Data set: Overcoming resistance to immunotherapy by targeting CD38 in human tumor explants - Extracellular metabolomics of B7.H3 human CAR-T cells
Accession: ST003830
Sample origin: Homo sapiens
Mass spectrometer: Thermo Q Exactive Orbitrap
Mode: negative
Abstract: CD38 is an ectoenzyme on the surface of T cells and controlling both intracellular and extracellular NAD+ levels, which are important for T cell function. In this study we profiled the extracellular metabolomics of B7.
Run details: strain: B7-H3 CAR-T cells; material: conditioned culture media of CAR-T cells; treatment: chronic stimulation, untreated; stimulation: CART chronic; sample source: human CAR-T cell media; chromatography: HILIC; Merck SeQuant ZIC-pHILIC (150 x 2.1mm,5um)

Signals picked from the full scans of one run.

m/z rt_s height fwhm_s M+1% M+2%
655.422 97 4.8e5 9 62 -
697.293 97 4.7e5 9 41 -
489.276 97 4.3e5 9 23 -
915.601 97 3.6e5 12 50 -
569.243 97 3.3e5 14 - -
258.121 97 2.6e5 15 - -
272.118 98 2.0e6 14 27 -
116.928 98 1.5e6 18 - -
280.134 98 1.3e6 14 - -
165.040 98 1.3e6 14 - -
134.894 98 4.7e5 29 - -
485.280 98 4.2e5 12 - -
870.588 98 2.5e5 14 - -
499.148 99 4.8e5 17 49 -
820.573 99 4.1e5 17 - -
467.304 99 4.0e5 12 - -
671.143 99 3.5e5 13 - -
147.067 99 2.8e5 16 - -
186.078 99 2.4e5 22 - -
465.288 100 9.8e5 12 28 -
313.077 100 8.0e5 14 - -
547.260 100 5.6e5 15 26 -
255.243 100 4.5e5 15 - -
868.573 100 3.3e5 15 48 -
403.306 100 3.0e5 9 - -
137.035 100 2.6e5 6 - -
353.215 100 2.4e5 14 - -
198.078 100 2.4e5 24 - -
274.123 102 2.0e6 14 42 -
266.118 102 1.2e6 13 27 -
435.957 102 6.6e5 10 - -
388.155 102 6.4e5 12 - -
305.248 102 5.9e5 15 21 -
421.226 102 4.7e5 13 - -
397.226 102 3.6e5 16 - -
437.257 102 2.7e5 10 - -
846.590 102 2.6e5 17 71 -
479.304 102 2.6e5 16 - -
337.184 102 2.5e5 14 - -
473.281 102 2.4e5 10 - -
374.244 103 1.3e6 14 24 -
323.168 103 9.9e5 14 24 44
451.272 103 4.7e5 12 - -
280.116 103 4.2e5 15 - -
267.232 103 3.2e5 16 - -
323.189 103 3.0e5 8 - -
260.108 103 2.8e5 10 - -
686.423 103 2.7e5 7 - -
307.264 103 2.4e5 12 - -
258.103 103 2.4e5 16 - -
283.137 104 1.5e6 10 21 -
279.232 104 1.4e6 14 17 -
281.124 104 1.0e6 17 25 -
309.173 104 9.3e5 12 12 -
225.132 104 9.3e5 9 29 -
183.011 104 8.0e5 12 - -
329.248 104 7.5e5 13 - -
485.133 104 7.4e5 16 36 -
279.123 104 6.1e5 15 - -
353.200 104 5.6e5 12 - -
279.163 104 5.5e5 10 - -
395.150 104 5.3e5 10 - -
221.085 104 5.1e5 9 - -
269.121 104 3.4e5 9 - -
351.160 104 3.4e5 13 - -
222.092 104 3.0e5 14 40 -
230.090 104 2.9e5 12 - -
821.576 104 2.8e5 13 - -
355.194 104 2.7e5 16 - -
341.206 104 2.6e5 12 - -
331.264 104 2.3e5 9 - -
309.152 105 1.6e6 13 19 45
295.137 105 1.1e6 12 - -
341.179 105 6.1e5 13 22 -
325.147 105 4.9e5 13 - -
269.248 105 4.8e5 15 - -
301.216 105 4.1e5 15 - -
311.132 105 3.8e5 9 - -
411.093 105 3.5e5 7 - -
228.204 105 3.3e5 14 - -
482.174 105 3.2e5 12 - -
277.217 105 2.9e5 12 - -
337.145 105 2.8e5 12 - -
239.148 105 2.7e5 14 - -
429.194 105 2.7e5 17 - -
283.110 106 1.1e6 9 - -
343.227 106 8.5e5 13 28 -
303.232 106 7.6e5 15 25 -
297.170 106 5.2e5 13 - -
345.243 106 4.4e5 13 - -
249.185 106 4.0e5 13 - -
280.952 106 4.0e5 7 - -
295.227 106 3.9e5 14 - -
370.127 106 3.8e5 12 - -
339.163 106 3.8e5 13 - -
313.148 106 3.6e5 14 - -
763.563 106 3.5e5 14 51 -
381.135 106 2.6e5 12 - -
253.217 107 2.3e6 13 20 19
407.164 107 2.0e6 10 20 9
